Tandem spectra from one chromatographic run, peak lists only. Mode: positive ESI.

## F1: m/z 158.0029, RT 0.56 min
peakList = [(78.9972, 14), (97.0077, 41), (106.9920, 58), (125.0026, 100)]

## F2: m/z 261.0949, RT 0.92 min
peakList = [(86.0966, 4), (93.0698, 3), (95.0491, 3), (99.0442, 5), (109.0650, 5), (111.0441, 3), (121.0649, 3), (123.0804, 3), (125.0599, 4), (135.0805, 3), (139.0867, 5), (153.0910, 3), (163.0753, 3), (171.0633, 5), (201.1246, 6), (219.1345, 3), (243.1345, 5), (261.0940, 100)]

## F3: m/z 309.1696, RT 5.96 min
peakList = [(93.0699, 11), (95.0492, 14), (95.0856, 9), (99.0441, 17), (107.0855, 12), (109.0648, 18), (111.0805, 10), (123.0804, 13), (127.0753, 20), (135.0804, 12), (145.1012, 9), (149.0961, 11), (151.0754, 11), (191.0680, 11), (249.1100, 23), (273.1485, 13), (291.1586, 16), (309.1672, 100)]

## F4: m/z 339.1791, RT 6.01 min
peakList = [(93.0699, 6), (95.0491, 7), (95.0855, 6), (99.0441, 11), (109.0648, 10), (111.0804, 9), (119.0855, 5), (123.0804, 8), (125.0597, 5), (135.0804, 6), (149.0960, 5), (153.0910, 5), (165.0909, 6), (167.1066, 6), (285.1483, 5), (303.1587, 10), (321.1685, 12), (339.1778, 100)]

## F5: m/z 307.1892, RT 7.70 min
peakList = [(85.0650, 11), (93.0700, 9), (95.0492, 12), (95.0856, 9), (99.0441, 10), (107.0856, 11), (109.0649, 12), (119.0857, 8), (123.0417, 8), (123.0805, 14), (125.0961, 14), (133.1012, 8), (135.0805, 10), (149.0963, 9), (193.0838, 16), (247.1315, 13), (289.1799, 12), (307.1883, 100)]

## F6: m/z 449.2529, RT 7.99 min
peakList = [(85.0650, 7), (93.0700, 7), (95.0493, 8), (95.0856, 6), (99.0442, 13), (107.0856, 6), (109.0650, 11), (111.0806, 6), (119.0857, 6), (123.0806, 7), (133.1013, 6), (135.0805, 8), (149.0963, 7), (153.0912, 5), (165.0911, 7), (183.1021, 5), (431.2432, 7), (449.2531, 100)]

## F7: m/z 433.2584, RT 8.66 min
peakList = [(85.0651, 48), (93.0701, 64), (95.0493, 47), (95.0856, 44), (99.0442, 100), (107.0857, 57), (109.0650, 90), (111.0805, 47), (119.0856, 47), (123.0805, 66), (125.0962, 46), (133.1013, 49), (135.0805, 57), (145.1014, 46), (149.0962, 55), (165.0912, 61), (183.1021, 64), (415.2533, 44)]

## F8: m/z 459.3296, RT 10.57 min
peakList = [(85.0649, 12), (93.0700, 19), (95.0493, 12), (95.0857, 16), (99.0440, 14), (107.0855, 19), (109.0650, 18), (111.0806, 14), (119.0858, 12), (121.1013, 18), (123.0806, 12), (125.0962, 12), (133.1011, 15), (135.0804, 18), (149.0959, 13), (165.0914, 11), (173.0963, 11), (459.3270, 100)]

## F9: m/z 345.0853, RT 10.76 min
peakList = [(81.0703, 5), (93.0700, 5), (95.0856, 5), (105.0701, 3), (107.0855, 6), (109.0651, 5), (119.0858, 6), (121.1011, 4), (133.1015, 4), (135.0805, 4), (147.1169, 3), (161.0961, 3), (161.1328, 3), (189.1274, 3), (223.1122, 3), (251.1435, 3), (327.2319, 4), (345.0852, 100)]

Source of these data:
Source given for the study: environmental samples
MS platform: Q Exactive
Preparation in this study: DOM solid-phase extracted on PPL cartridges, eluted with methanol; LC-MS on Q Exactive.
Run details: setting: water depth 12 m; extract: PPL solid-phase extraction, methanol; material: seawater dissolved organic matter (PPL extract)
Data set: DOM - Patagonia Fjord
Repository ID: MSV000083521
